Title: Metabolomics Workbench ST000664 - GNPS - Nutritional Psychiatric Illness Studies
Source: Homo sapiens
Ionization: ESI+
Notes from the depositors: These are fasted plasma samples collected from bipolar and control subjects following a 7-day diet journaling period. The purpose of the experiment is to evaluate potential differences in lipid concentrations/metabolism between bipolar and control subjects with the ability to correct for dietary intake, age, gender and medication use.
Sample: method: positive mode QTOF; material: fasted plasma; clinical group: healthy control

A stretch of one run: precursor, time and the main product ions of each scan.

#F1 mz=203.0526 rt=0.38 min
96.9218|6
104.9922|5
120.9661|100
203.0522|16

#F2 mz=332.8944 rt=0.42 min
136.9404|100
234.9165|73
332.8951|18

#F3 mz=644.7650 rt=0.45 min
136.9400|49
218.9466|58
284.9720|51
292.8721|34
300.9500|100
382.9517|37
448.8078|28
464.9504|38
480.9073|22
480.9455|28
546.7752|39
546.7948|24
546.9630|48
562.9196|29

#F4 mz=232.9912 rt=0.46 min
69.0468|7
119.0808|1
133.0991|2
150.9760|13
151.1206|10
196.8647|4
198.1211|3
232.9917|100

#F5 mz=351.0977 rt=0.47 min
104.9937|11
112.8942|11
112.9042|5
136.9430|3
186.9987|13
238.1236|5
252.8607|4
268.8294|4
269.0015|31
269.0231|2
315.1956|1
351.0988|100

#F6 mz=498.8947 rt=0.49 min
114.8922|100
138.9304|10
176.8729|71
243.0671|42
340.8932|49
366.0151|34
438.9357|74

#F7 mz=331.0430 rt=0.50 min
149.0214|15
181.0690|24
195.0411|9
207.0411|20
225.0556|24
232.9967|18
243.0702|10
251.0307|8
269.0687|8
270.9471|85
271.0914|10
287.0573|23
296.2268|12
331.0446|100

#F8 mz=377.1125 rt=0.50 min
98.9748|9
136.9398|33
196.9150|4
209.1132|9
212.8367|4
214.9577|4
256.9636|100
274.9744|11
278.9533|12
294.9290|96
316.9997|6
317.0172|7
359.1499|5
377.1159|87

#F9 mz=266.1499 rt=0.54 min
93.0719|5
121.0264|8
133.0665|6
146.9179|4
164.9953|4
249.1139|10
249.1410|5
249.1555|3
249.1844|8
266.1514|100

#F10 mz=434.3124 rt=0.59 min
59.0633|5
107.0861|3
119.0860|40
120.0894|26
121.0917|7
135.0799|17
136.0842|13
137.0857|4
282.1412|5
283.1461|7
399.2079|2
416.2150|4
417.2185|100
434.3130|41

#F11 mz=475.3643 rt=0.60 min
59.0626|26
60.0651|5
100.1127|8
302.1871|3
375.0570|1
376.2607|72
475.3636|100

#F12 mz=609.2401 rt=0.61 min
116.9676|11
195.0362|100
609.2388|37

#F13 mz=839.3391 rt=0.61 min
425.1340|34
453.1664|100
839.3401|11

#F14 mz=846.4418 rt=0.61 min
119.0860|12
135.0804|4
281.1389|8
295.1180|2
397.1992|2
415.2104|100
432.2372|43
846.4380|17

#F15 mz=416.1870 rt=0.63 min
91.0552|3
119.0861|100
120.0893|57
133.0651|2
135.0810|6
136.0838|4

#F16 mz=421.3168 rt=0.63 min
257.0156|3
287.1429|3
293.1861|5
302.1805|5
376.2585|100
376.9700|3
421.3194|47

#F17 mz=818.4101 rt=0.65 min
105.0708|3
119.0854|13
135.0783|4
281.1313|6
387.1822|28
404.2105|20
415.2117|100
432.2392|40
432.2707|4
454.1779|5
818.4026|27

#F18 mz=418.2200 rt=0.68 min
105.0688|3
119.0865|60
120.0899|54
121.0926|17
135.0803|5
136.0832|3
256.9644|4
383.2201|6
383.3134|6
401.1892|4
401.2079|8
401.2919|3
401.3448|4
418.2206|100

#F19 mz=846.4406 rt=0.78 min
119.0861|10
135.0804|3
281.1385|6
415.2112|100
432.2384|30
846.4395|11

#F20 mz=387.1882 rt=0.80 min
83.0510|8
175.0143|43
193.0199|2
195.0385|3
231.0787|8
258.0613|3
275.0651|13
275.0907|2
313.1169|4
313.1339|6
314.1221|34
327.0912|2
331.1315|100
370.1853|56

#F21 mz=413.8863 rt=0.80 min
119.0866|94
133.0630|39
134.0765|22
232.9809|41
263.1338|100
264.1241|31
267.1220|58
280.1292|28
285.1335|70
293.0039|46
294.0096|22
341.2001|44
353.9074|22
397.1953|38

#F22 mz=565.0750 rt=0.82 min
116.9674|4
195.0358|29
294.9930|2
310.9931|4
329.0093|13
353.0419|3
371.0554|100
565.0760|8

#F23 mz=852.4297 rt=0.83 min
437.1937|100
438.1980|97

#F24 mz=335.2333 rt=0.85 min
59.0637|100
256.9717|6
318.2050|3
335.2303|69

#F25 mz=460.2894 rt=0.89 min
89.0601|3
107.0864|3
119.0864|54
133.0863|6
135.0812|19
147.1170|4
177.1131|3
195.1226|10
281.1371|12
363.3126|100
380.3394|31
415.2119|89
443.2377|5
443.2669|3

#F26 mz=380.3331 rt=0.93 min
89.0599|15
149.0286|12
150.0271|9
151.0992|16
195.1257|19
214.9532|17
251.0451|18
256.9636|13
302.0213|19
338.9696|17
345.3056|9
346.0114|42
363.2133|15
363.3117|100

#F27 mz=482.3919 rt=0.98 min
133.0892|11
279.2333|20
283.1765|37
315.2321|11
385.2898|100
387.3208|16
401.3456|21
402.2711|24
411.3260|24
429.3368|70
447.3468|97
465.2401|17
465.3594|79
482.3990|86

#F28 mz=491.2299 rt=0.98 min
59.0627|37
147.1165|3
195.0403|6
234.8896|5
297.1910|3
377.2724|6
403.3628|3
427.3722|3
431.0167|2
432.2075|4
432.2224|2
455.3548|5
473.3691|19
491.2308|100

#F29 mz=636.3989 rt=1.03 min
133.0832|2
177.1100|2
371.2344|2
539.4145|27
556.4422|100
636.4052|14

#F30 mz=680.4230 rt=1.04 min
257.2483|3
437.1914|7
439.1990|4
486.3417|3
495.2693|17
551.3186|17
583.4393|21
600.4668|100
607.3909|19
620.1869|3
620.3303|3
663.4487|76

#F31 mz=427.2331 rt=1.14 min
59.0629|37
232.9840|9
323.0005|1
324.3347|10
344.9870|6
367.1671|1
367.2050|4
395.2048|5
427.2358|100

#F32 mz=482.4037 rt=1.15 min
177.1093|11
184.0730|43
227.2030|9
279.2322|13
283.1763|51
317.2319|9
401.3413|18
411.3176|30
429.3373|43
447.3167|10
447.3480|65
465.3607|60
465.3971|10
482.4030|100

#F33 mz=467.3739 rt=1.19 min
119.0839|6
121.1069|6
133.1007|6
147.0816|9
184.0727|11
195.0410|10
255.2314|9
291.2351|6
301.2108|6
319.2321|10
413.3360|15
449.3548|31
449.3741|8
467.3700|100

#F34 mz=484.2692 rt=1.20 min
88.0773|22
119.0873|6
133.0867|13
263.1283|25
273.2367|5
327.1982|19
397.1987|40
403.3472|9
403.3705|6
413.3393|9
431.3512|35
449.3644|25
467.3660|100
484.2664|40

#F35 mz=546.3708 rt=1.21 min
133.0875|11
177.1150|10
184.0740|100
185.0751|37
186.0746|22
209.1182|6
366.1469|7
474.8187|6
487.0175|8
511.3667|13
528.3573|9
529.3319|11
537.8521|7
537.8815|7

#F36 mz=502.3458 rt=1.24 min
88.0763|36
119.0847|17
133.0833|10
157.0999|8
177.1229|8
205.1373|7
361.2775|100
361.3006|15
415.2181|17
430.7584|15
431.3527|12
484.2876|11
485.3877|13
493.8324|30

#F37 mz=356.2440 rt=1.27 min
59.0631|4
85.0995|5
93.0720|3
121.0624|24
165.0880|7
209.1285|34
227.1254|69
249.1827|5
259.2621|74
276.2900|100
282.2570|39
300.2594|10
321.2780|21
339.2748|72

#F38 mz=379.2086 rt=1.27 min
98.9774|9
149.0207|20
149.0324|12
196.9450|8
202.0491|10
214.9517|100
257.9799|12
258.9429|18
258.9639|18
275.0043|9
280.0992|34
318.9706|10
321.1888|13
379.2133|16

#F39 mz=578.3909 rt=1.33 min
104.1076|4
184.0735|16
502.3314|7
520.3394|100
578.3917|12

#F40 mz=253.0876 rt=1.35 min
59.0634|32
88.9381|3
114.9531|3
116.9687|67
134.9785|5
152.9884|3
195.0368|100
253.0901|12

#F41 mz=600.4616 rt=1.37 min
133.0900|3
257.2458|3
337.2747|3
415.2454|8
415.2619|3
479.1876|35
483.2417|4
503.1924|3
540.2472|10
542.3231|19
582.2770|2
582.3333|4
583.4369|18
600.4661|100

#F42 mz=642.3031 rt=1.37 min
104.1076|5
195.0346|3
296.0670|5
343.1943|12
477.2037|3
479.1773|2
479.2018|3
523.2100|7
526.2648|7
562.3876|4
582.2747|18
582.3004|9
625.3866|3
642.3041|100

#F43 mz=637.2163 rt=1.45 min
59.0630|12
89.0612|1
133.0853|3
292.2357|4
294.2570|1
456.1890|2
458.3585|2
494.2903|2
520.3509|2
559.3644|1
577.3746|8
619.4385|6
620.4349|17
637.2202|100

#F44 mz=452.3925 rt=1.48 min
133.0867|7
193.0120|25
219.1734|6
239.1487|16
239.1713|7
241.2090|12
305.1384|100
323.1488|28
417.3412|6
435.2623|11
435.2744|6
435.2854|8
435.3625|42
452.3872|28

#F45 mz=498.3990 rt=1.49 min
89.0606|4
124.9995|5
133.0858|7
177.1112|8
184.0731|100
185.0760|44
186.0772|35
327.1948|5
327.2113|8
463.3741|4
480.3328|9
481.3760|46
496.7336|6
498.3983|70

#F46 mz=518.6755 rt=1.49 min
86.0980|2
146.9822|25
313.2734|41
459.2462|100
516.6593|2

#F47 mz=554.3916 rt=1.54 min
184.0733|38
478.3308|4
496.3377|100
519.3968|4
537.4175|3
554.3854|13

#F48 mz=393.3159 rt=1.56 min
100.1140|10
108.0880|10
149.0234|27
195.0489|14
217.0190|29
245.2567|11
266.2521|18
333.2001|13
340.2943|41
356.2816|9
358.2955|100
376.2331|28
376.2728|9
393.3133|81

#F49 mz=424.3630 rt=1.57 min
71.0872|2
89.0608|7
133.0853|9
177.1112|3
230.2483|16
239.1488|20
301.2803|3
371.2946|2
389.2408|3
389.2901|4
406.0263|4
407.2550|5
407.3354|100
424.3587|83

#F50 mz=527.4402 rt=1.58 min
59.0623|23
60.0432|1
104.1072|1
133.0884|3
195.0404|1
217.0148|1
327.1978|6
328.2055|2
386.2712|2
469.3344|5
492.3642|1
510.3954|4
510.4113|1
527.4397|100

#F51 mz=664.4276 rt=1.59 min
89.0626|4
177.1104|3
184.0726|10
195.0400|3
459.2656|6
496.3354|62
496.3575|4
518.3167|30
565.6790|3
567.4415|15
584.4741|100
604.2708|15
608.4088|3
633.2997|5

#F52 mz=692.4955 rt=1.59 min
133.0840|2
184.0717|5
185.0736|2
305.2454|4
480.3438|2
496.3458|4
497.3444|13
498.3428|32
518.3040|2
518.3226|3
632.2687|4
675.4613|9
675.4963|3
692.4886|100

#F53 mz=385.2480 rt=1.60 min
59.0629|100
267.1563|3
368.3136|4
368.3434|2
368.3975|3
385.2511|58

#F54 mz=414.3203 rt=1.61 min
57.0726|2
71.0875|5
85.1029|2
89.0608|7
121.0652|16
133.0853|7
147.0815|2
165.0913|15
177.1129|3
209.1167|6
247.2071|4
271.1553|91
291.2314|5
397.2964|100

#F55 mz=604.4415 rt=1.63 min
104.1080|2
184.0731|8
305.2508|4
528.3459|5
546.3550|100
587.4146|12
604.4376|60

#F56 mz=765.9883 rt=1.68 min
104.1076|4
459.2500|37
518.3201|100
519.3455|3
765.9901|13

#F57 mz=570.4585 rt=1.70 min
89.0604|2
104.1091|2
133.0869|5
177.1124|5
184.0735|9
221.1356|2
371.2285|9
376.2672|2
552.3224|1
552.3481|3
553.3731|1
553.4310|28
568.5447|1
570.4555|100

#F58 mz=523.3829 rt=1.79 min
86.0982|4
104.1083|20
105.1114|6
125.0006|7
184.0740|100
185.0766|28
258.1103|2
340.2934|5
446.2768|2
505.3479|47
521.6860|5

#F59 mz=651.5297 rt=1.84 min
59.0632|15
184.0740|2
195.0343|2
217.0176|2
457.2887|3
457.3405|2
472.3761|2
485.2628|2
485.2797|2
523.3497|2
544.3199|4
544.3444|7
554.4581|5
651.5269|100

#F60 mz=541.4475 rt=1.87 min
104.1091|70
184.0713|68
339.2914|49
445.2157|45
481.1552|23
488.4209|46
501.2227|24
504.3351|88
504.3493|46
506.4175|48
512.2869|36
523.3551|30
523.4279|100
524.4434|48
